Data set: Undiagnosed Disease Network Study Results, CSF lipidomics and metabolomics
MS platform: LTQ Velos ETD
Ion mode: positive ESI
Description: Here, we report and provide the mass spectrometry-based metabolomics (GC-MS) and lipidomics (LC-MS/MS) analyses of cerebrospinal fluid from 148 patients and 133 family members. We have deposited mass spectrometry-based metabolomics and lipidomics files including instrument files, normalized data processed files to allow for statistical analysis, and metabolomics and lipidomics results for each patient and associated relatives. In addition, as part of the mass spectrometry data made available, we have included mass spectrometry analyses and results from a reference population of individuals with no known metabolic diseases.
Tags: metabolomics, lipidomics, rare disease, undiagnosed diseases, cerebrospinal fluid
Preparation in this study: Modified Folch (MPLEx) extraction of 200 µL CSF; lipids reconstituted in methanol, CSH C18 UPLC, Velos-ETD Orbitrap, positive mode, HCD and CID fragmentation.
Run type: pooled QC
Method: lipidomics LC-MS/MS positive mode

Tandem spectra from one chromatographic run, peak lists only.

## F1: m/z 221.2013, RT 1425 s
Major, over 50% | 203.2365
Moderate, 10 to 50% | 125.1156,133.1270,161.0439,162.1658,163.1722,165.1851,175.1602,177.1396,179.1598,193.0759,204.2377
Minor, up to 10% | 107.0968,111.0929,123.0929,136.1357,139.1855,147.1599,150.1643,164.2114,173.1642,209.1722

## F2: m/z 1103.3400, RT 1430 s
Major, over 50% | 1054.1449
Minor, up to 10% | 237.1686,832.1507

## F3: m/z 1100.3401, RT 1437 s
Major, over 50% | 1052.3828
Moderate, 10 to 50% | 756.5902,1041.6046,1051.7028,1083.0370
Minor, up to 10% | 237.0926,755.6862,757.9770,830.3283,933.0861,951.6083,962.7961,983.6236,1015.1666,1040.3572,1043.0165,1050.9788,1075.2466,1075.9834,1079.2928,1083.9935,1085.0233

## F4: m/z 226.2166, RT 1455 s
Major, over 50% | 86.1042,100.1138,141.1039,166.1154,167.2073,226.2189
Moderate, 10 to 50% | 123.1189,150.1719,168.1714,208.1375,209.2110
Minor, up to 10% | 83.0843,127.1415,128.1056,155.1391,184.2363,194.0983,198.1105

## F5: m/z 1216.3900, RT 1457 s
Major, over 50% | 1131.2410,1198.3777
Moderate, 10 to 50% | 740.4697,746.6273,767.7642,801.5126,847.2702,874.8447,1016.2216,1156.0918,1159.3330,1178.3876,1181.8534,1199.1995
Minor, up to 10% | 711.4390,842.6406,885.9135,972.5236,1054.6379,1084.7947,1122.3657,1179.8185

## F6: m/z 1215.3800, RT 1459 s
Major, over 50% | 1130.2927,1197.0795,1197.9738
Moderate, 10 to 50% | 569.3667,675.4012,840.6248,852.7686,866.9474,948.5049,957.0670,958.8970,986.6011,1017.8076,1087.8551,1096.5844,1125.8562,1153.3500,1155.0164,1156.1895,1177.2815,1179.5588,1186.1206

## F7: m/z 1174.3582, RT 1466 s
Major, over 50% | 1127.2325
Minor, up to 10% | 905.3013,1060.7437,1113.4423,1116.7382,1157.9531,1158.9257,1171.2612

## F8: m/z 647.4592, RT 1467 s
Major, over 50% | 647.4605
Moderate, 10 to 50% | 441.2931
Minor, up to 10% | 147.1174,189.1646,291.1157,347.1784,348.1817,385.2303,403.2408,442.2966,591.3987,592.4017

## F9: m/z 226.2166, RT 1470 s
Major, over 50% | 86.1149,100.1031,141.1434,166.1250,167.1813
Moderate, 10 to 50% | 150.1783,168.1633,184.1968,208.2083
Minor, up to 10% | 124.1325,127.0655,136.1558,140.0763,143.9673,152.0974,165.1048,169.1554,185.2093,190.1007,191.2193,193.1233

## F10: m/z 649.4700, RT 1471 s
Major, over 50% | 649.4678
Moderate, 10 to 50% | 442.2971
Minor, up to 10% | 147.1175,189.1647,291.1157,347.1789,348.1819,385.2312,386.2341,404.2449,441.2937,443.3000,592.4023,593.4056

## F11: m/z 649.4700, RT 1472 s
Major, over 50% | 442.3512
Moderate, 10 to 50% | 441.3777,592.4686
Minor, up to 10% | 385.2812,386.3266,443.3371,591.5712,593.4581

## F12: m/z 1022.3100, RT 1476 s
Major, over 50% | 961.9106,963.8005,1005.0318,1005.8507
Moderate, 10 to 50% | 607.5308,663.9509,664.8997,839.9415,852.9622,866.1020,878.2202,889.9095,926.6033,936.9513,937.7403,961.2328,962.6871,964.7059,984.5156,986.8568,995.0110,1003.8926

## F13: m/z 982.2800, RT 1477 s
Major, over 50% | 281.0061,429.0975,430.0928,431.0999,503.1052,504.1339,505.1130
Moderate, 10 to 50% | 267.0810,282.0543,283.1222,299.0519,341.0370,342.0878,343.0511,355.1420,356.0547,357.1025,965.2523
Minor, up to 10% | 221.1311,301.0492,415.1270,963.8324

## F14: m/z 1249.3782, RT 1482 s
Major, over 50% | 237.0799
Moderate, 10 to 50% | 223.0643,238.0806,239.0765
Minor, up to 10% | 149.0457,163.0611,171.8262,207.0319,207.0703,217.1405,225.0437,235.2117,299.0619,311.0991,355.0692,500.3562,875.4352,970.5892,975.6883

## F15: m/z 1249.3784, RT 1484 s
Major, over 50% | 237.0797
Moderate, 10 to 50% | 223.0644,238.0805
Minor, up to 10% | 106.9134,114.8775,129.0027,144.0220,155.1021,163.0627,207.0672,325.1020,336.4019,349.0504,358.6541,461.4088,1074.8062,1076.1418,1213.0332

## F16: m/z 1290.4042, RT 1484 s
Major, over 50% | 1050.8499,1115.9648,1135.8009,1145.7700,1232.7209,1242.0382
Moderate, 10 to 50% | 481.4468,631.4409,733.6177,876.5236,899.1874,1123.2166,1163.1924,1189.3203,1205.8909,1211.3240,1247.7086,1252.9740,1253.6266,1255.3928,1273.0883,1273.9474

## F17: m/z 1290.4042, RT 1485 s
Major, over 50% | 544.3876,1214.3688,1226.8964,1272.0564,1274.0891
Moderate, 10 to 50% | 780.6684,1006.1800,1035.7053,1055.6263,1104.2209,1120.3170,1141.2085,1174.8046,1186.4692,1228.2860,1230.9387,1238.0192,1240.1577,1240.8730,1247.2828,1273.0515,1282.0403

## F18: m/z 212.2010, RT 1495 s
Major, over 50% | 100.1305,152.1824,212.1989
Moderate, 10 to 50% | 58.0215,127.1368,140.1096,153.1627,154.1168,170.1626,194.2156,195.1800
Minor, up to 10% | 60.0115,108.1006,113.1081,124.0633,138.0805,142.1048,148.1858,151.1788,166.1054,177.1253,179.2314

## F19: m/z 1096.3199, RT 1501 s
Major, over 50% | 1077.9088,1078.9844
Moderate, 10 to 50% | 990.2439,1035.9546,1052.1747,1076.8744
Minor, up to 10% | 457.3895,751.7286,878.8638,926.5493,946.8093,995.6295,1000.8381,1011.8033,1022.6771,1034.5632,1036.6896,1038.6249,1047.3733,1065.9175,1076.1196,1080.1086

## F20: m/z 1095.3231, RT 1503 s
Major, over 50% | 150.0619,195.9067,223.1156,785.1284,1077.7241
Moderate, 10 to 50% | 102.1310,183.1660,292.0638,628.8243

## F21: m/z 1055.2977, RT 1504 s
Major, over 50% | 355.0511,356.0308
Moderate, 10 to 50% | 267.0378,281.0075,282.0071,283.0649,341.0495,342.9943,357.0842,429.0608,430.1158,431.1354,503.0473,504.1329,505.1022,1037.8684,1039.2041
Minor, up to 10% | 265.0708,296.1330,465.5690,577.1303,803.6239

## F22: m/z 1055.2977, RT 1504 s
Major, over 50% | 355.1138
Moderate, 10 to 50% | 266.9949,281.0443,281.9969,299.2051,340.9972,356.1059,429.0991,430.1685,503.1485,504.2089,1037.0654,1038.1803
Minor, up to 10% | 221.1103,251.0374,268.0371,285.0841,342.1390,577.2525,578.2532,803.5600,1022.2106

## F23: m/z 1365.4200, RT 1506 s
Major, over 50% | 1234.2054,1306.0737,1347.9812
Moderate, 10 to 50% | 798.7095,1001.3647,1035.5593,1281.2495,1302.4703,1304.8358,1314.0623,1321.5656,1327.1434,1346.9034
Minor, up to 10% | 1108.9175,1329.3156

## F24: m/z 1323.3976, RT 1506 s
Major, over 50% | 237.0798
Moderate, 10 to 50% | 223.0644,238.0812
Minor, up to 10% | 91.8996,94.9117,147.8081,150.0500,207.0699,241.0016,262.8500,470.5450,565.6082,588.7637,591.5889,691.3823,850.5994,874.0605,891.0214,1117.4707

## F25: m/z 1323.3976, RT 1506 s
Major, over 50% | 237.0798
Moderate, 10 to 50% | 223.0645,238.0802
Minor, up to 10% | 100.8535,118.8636,159.9443,207.0697,225.1747,239.0965,276.2700,279.7985,284.1211,301.1384,344.4116,629.4224,650.3366,703.7767,710.4338,842.3807,1001.8087,1211.3713

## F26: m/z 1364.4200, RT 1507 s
Major, over 50% | 1276.0497,1278.4346,1345.9066,1347.0050
Moderate, 10 to 50% | 551.2019,565.3113,589.3032,712.6132,755.7805,809.4491,811.5631,1030.6135,1183.1575,1190.2709,1204.8572,1290.6873,1302.6594,1320.4376,1328.6868,1334.5209,1343.8669

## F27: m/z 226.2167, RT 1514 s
Major, over 50% | 86.1062,100.0737,141.1687,166.1117,167.1836
Moderate, 10 to 50% | 123.1119,150.1663,208.1147
Minor, up to 10% | 142.1714,154.1059,165.1265,180.2300,184.2191,185.1289,209.1414

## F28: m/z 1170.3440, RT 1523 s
Major, over 50% | 1153.0074
Moderate, 10 to 50% | 519.3869,885.7476,1038.5206,1085.4603,1110.0952,1110.8728,1113.8235,1114.9264,1117.8738,1134.9778,1151.9491
Minor, up to 10% | 430.3428,486.3567,521.0419,527.4553,760.7676,960.3831,1046.1320,1058.0479,1069.7678,1135.9470

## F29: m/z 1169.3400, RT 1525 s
Major, over 50% | 1150.8326,1151.8453
Moderate, 10 to 50% | 485.5720,487.4141,519.3126,602.4941,623.4465,961.7924,1046.0269,1064.9821,1079.0227,1079.9056,1084.7271,1108.7828,1111.5286,1113.9093,1119.8452,1153.1608
Minor, up to 10% | 600.5125,1085.3280,1131.8710,1142.2509

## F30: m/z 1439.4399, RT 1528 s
Major, over 50% | 465.2599,1293.4803,1353.6060,1354.6956,1375.0299,1402.4846,1420.7134,1422.2423
Moderate, 10 to 50% | 931.9277,988.6528,1025.3585,1267.5013,1279.7754,1308.1169,1364.0918,1373.0272,1378.9221,1392.9025,1398.3611,1400.5349,1407.2050,1430.3396
